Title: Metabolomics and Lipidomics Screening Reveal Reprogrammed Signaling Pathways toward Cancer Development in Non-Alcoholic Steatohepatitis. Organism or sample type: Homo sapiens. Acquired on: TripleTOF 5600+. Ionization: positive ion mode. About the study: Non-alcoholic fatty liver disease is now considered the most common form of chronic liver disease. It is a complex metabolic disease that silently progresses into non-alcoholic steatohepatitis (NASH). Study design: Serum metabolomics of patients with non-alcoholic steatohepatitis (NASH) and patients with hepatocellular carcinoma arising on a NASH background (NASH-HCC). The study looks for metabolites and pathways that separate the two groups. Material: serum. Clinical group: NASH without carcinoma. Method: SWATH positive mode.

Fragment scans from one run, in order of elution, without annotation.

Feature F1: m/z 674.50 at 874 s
207.1730 : 14
285.1850 : 31
286.1953 : 12
302.2143 : 100
303.2144 : 21
341.0178 : 11
409.1623 : 19
425.1374 : 27
429.0893 : 16
475.3142 : 11
651.3459 : 62
652.3611 : 18
653.3417 : 20
663.2821 : 19

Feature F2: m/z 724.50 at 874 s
409.1661 : 31
416.2095 : 27
425.1341 : 72
702.3396 : 100
703.3417 : 57
704.3425 : 31
705.2031 : 22
705.3456 : 41
706.3623 : 55
711.3586 : 34
715.3299 : 30
717.2180 : 30
717.3931 : 27
718.3807 : 23

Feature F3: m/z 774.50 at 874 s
105.0681 : 4
267.1214 : 5
387.1790 : 68
388.1818 : 24
404.2044 : 37
405.2083 : 13
409.1617 : 100
410.1646 : 32
411.1664 : 5

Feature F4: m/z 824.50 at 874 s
425.1339 : 100
426.1401 : 65
427.1375 : 25
428.1383 : 6
811.3138 : 5

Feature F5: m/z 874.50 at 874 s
120.0791 : 59
136.0731 : 39
147.0762 : 23
248.1247 : 29
398.2016 : 24
416.2130 : 100
425.1357 : 82
556.2744 : 23
702.3502 : 59
703.3416 : 25
815.4371 : 23
854.4680 : 33
855.7552 : 23
872.2116 : 27

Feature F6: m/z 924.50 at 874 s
120.0786 : 51
136.0739 : 45
147.0733 : 22
248.1208 : 32
398.2012 : 21
416.2141 : 100
417.2079 : 30
425.1310 : 35
544.2737 : 20
556.2701 : 21
702.3348 : 51
703.3380 : 28
912.2128 : 19
919.7286 : 26

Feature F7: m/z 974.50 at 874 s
120.0788 : 37
136.0736 : 30
147.0736 : 24
248.1212 : 36
288.1529 : 23
398.2021 : 26
416.2108 : 100
417.2136 : 27
702.3404 : 54
703.3383 : 21
815.4230 : 21
970.9918 : 20
971.1200 : 24
972.0970 : 20

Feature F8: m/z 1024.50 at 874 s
120.0795 : 22
136.0753 : 19
147.0762 : 22
248.1232 : 33
288.1512 : 22
398.2014 : 28
416.2156 : 100
417.2161 : 19
645.3204 : 16
684.3239 : 13
702.3403 : 51
703.3431 : 18
815.4291 : 14
944.4739 : 16

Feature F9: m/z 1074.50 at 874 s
120.0796 : 16
147.0763 : 19
248.1236 : 26
288.1559 : 20
398.1991 : 22
416.2139 : 100
417.2158 : 26
556.2681 : 13
684.3251 : 14
702.3456 : 52
703.3398 : 18
815.4180 : 17
816.4204 : 14
944.4587 : 18

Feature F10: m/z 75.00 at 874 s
53.0024 : 22
53.0382 : 10
59.0478 : 100
59.4916 : 4
60.0435 : 9
60.0786 : 14
61.0352 : 15
65.0366 : 6
69.0430 : 11

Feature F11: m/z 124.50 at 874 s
51.0219 : 17
58.0640 : 57
59.0479 : 36
59.0727 : 11
65.0346 : 21
72.0789 : 17
77.0389 : 37
79.0551 : 15
91.0522 : 24
103.0540 : 11
114.0896 : 14
118.0832 : 100
121.0255 : 17
122.0914 : 18

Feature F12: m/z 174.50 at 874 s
77.0356 : 29
84.9577 : 25
91.0534 : 21
105.0664 : 21
117.0602 : 23
135.0409 : 42
149.0221 : 58
156.0834 : 22
158.0880 : 22
158.1504 : 100
162.1039 : 25
163.0359 : 44
163.1157 : 26
170.0924 : 46

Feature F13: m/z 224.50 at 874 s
77.0372 : 21
141.0693 : 32
149.0235 : 100
158.0249 : 21
159.0652 : 35
163.0763 : 24
177.0526 : 37
195.1319 : 27
205.1597 : 53
206.1640 : 36
207.1631 : 31
213.1492 : 22
214.0892 : 24
219.1731 : 31

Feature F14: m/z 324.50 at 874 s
112.8934 : 12
113.0601 : 100
114.0645 : 17
114.8924 : 15
133.0970 : 16
143.1035 : 12
149.0219 : 12
189.1636 : 13
285.1947 : 20
303.1974 : 12
314.3418 : 91
315.3502 : 17
319.2890 : 13
320.2961 : 16

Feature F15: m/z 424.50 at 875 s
105.0671 : 62
106.0714 : 12
121.0621 : 100
122.0654 : 12
129.0524 : 17
147.0629 : 21
267.1202 : 28
268.1239 : 8
387.1766 : 36
388.1820 : 74
389.1843 : 20
404.2043 : 9
409.1597 : 34
410.1635 : 10

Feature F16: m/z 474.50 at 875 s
221.0835 : 19
271.2407 : 27
339.2708 : 17
341.0171 : 45
414.2981 : 100
415.2993 : 52
425.1331 : 43
429.0862 : 27
432.3051 : 37
433.3123 : 21
445.1151 : 38
450.3168 : 25
456.3305 : 35
472.2982 : 45

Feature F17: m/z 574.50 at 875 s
180.1011 : 61
301.1549 : 49
302.1562 : 14
303.1718 : 100
304.1729 : 19
357.2845 : 15
425.1332 : 22
466.2292 : 26
467.2423 : 15
468.2473 : 40
469.2552 : 14
551.2519 : 14
559.3593 : 16
568.2974 : 18

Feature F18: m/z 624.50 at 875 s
329.1304 : 46
341.1267 : 44
355.0695 : 94
356.0708 : 35
365.3222 : 35
399.3187 : 47
425.1402 : 37
601.3082 : 33
602.1522 : 40
610.1844 : 100
611.1869 : 67
612.1826 : 41
615.3159 : 60
616.3149 : 34

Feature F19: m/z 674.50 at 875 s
165.1622 : 11
285.1858 : 49
302.2128 : 100
303.2192 : 16
409.1580 : 15
425.1368 : 14
651.3497 : 63
652.3519 : 36
654.3352 : 20
655.2821 : 13
657.2292 : 12
659.2830 : 13
663.2529 : 12
664.3513 : 12

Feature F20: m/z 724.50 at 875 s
409.1676 : 24
416.2101 : 19
425.1312 : 100
426.1426 : 19
427.1453 : 18
705.3399 : 17
705.3906 : 17
706.1332 : 14
708.3966 : 16
709.3784 : 27
715.3445 : 22
717.2155 : 24
717.3455 : 23
720.4088 : 24

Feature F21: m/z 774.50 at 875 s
267.1238 : 6
387.1809 : 56
388.1851 : 16
404.2059 : 31
405.2103 : 11
409.1620 : 100
410.1656 : 38
411.1656 : 5

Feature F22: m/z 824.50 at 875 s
425.1339 : 100
426.1405 : 81
427.1382 : 33
428.1401 : 7
811.3128 : 7
812.3173 : 5

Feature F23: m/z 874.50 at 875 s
86.0942 : 25
120.0782 : 84
136.0733 : 57
147.0723 : 33
248.1234 : 47
387.1748 : 25
398.1992 : 27
409.1623 : 33
416.2138 : 100
417.2115 : 34
425.1363 : 91
426.1357 : 24
702.3290 : 41
871.9566 : 26

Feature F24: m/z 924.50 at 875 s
86.0946 : 21
120.0788 : 52
136.0732 : 46
147.0744 : 27
248.1208 : 43
288.1521 : 20
398.1906 : 38
416.2124 : 100
417.2149 : 20
556.2689 : 22
645.3139 : 22
684.3314 : 22
702.3353 : 53
922.0434 : 18

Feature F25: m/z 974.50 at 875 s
120.0790 : 43
136.0736 : 34
147.0734 : 30
248.1233 : 43
270.1402 : 17
288.1507 : 22
398.1989 : 25
416.2106 : 100
417.2116 : 23
556.2708 : 19
645.3110 : 17
702.3302 : 62
703.3412 : 20
971.0471 : 46

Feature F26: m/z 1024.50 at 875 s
120.0796 : 21
136.0755 : 20
147.0761 : 24
248.1243 : 29
288.1553 : 24
398.1999 : 23
416.2154 : 100
417.2155 : 23
556.2712 : 17
645.3287 : 19
684.3266 : 21
702.3388 : 59
703.3454 : 23
815.4345 : 16

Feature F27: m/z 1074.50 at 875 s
120.0792 : 17
136.0746 : 16
147.0757 : 23
248.1235 : 27
270.1412 : 15
288.1539 : 20
398.2013 : 23
416.2133 : 100
417.2158 : 26
645.3184 : 20
684.3280 : 16
702.3358 : 51
703.3559 : 18
815.4371 : 18

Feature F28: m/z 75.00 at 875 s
51.0248 : 4
53.0022 : 25
53.0400 : 8
55.0563 : 8
59.0488 : 100
60.0510 : 11
60.0817 : 4
61.0280 : 17
65.0398 : 8
69.0464 : 14
70.0647 : 13
72.0778 : 5

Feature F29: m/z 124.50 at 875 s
58.0652 : 38
59.0484 : 58
65.0380 : 19
67.0536 : 9
72.0815 : 18
73.0658 : 11
77.0396 : 21
91.0541 : 23
93.0704 : 14
105.0713 : 17
108.0811 : 15
114.0917 : 15
118.0873 : 100
121.0287 : 20

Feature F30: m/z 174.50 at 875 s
73.0637 : 26
95.0460 : 25
95.0857 : 35
105.0672 : 32
107.0797 : 24
109.0990 : 24
117.0675 : 27
133.0636 : 31
135.0434 : 33
149.0202 : 47
158.1518 : 100
162.1159 : 19
170.0932 : 24
171.1405 : 23
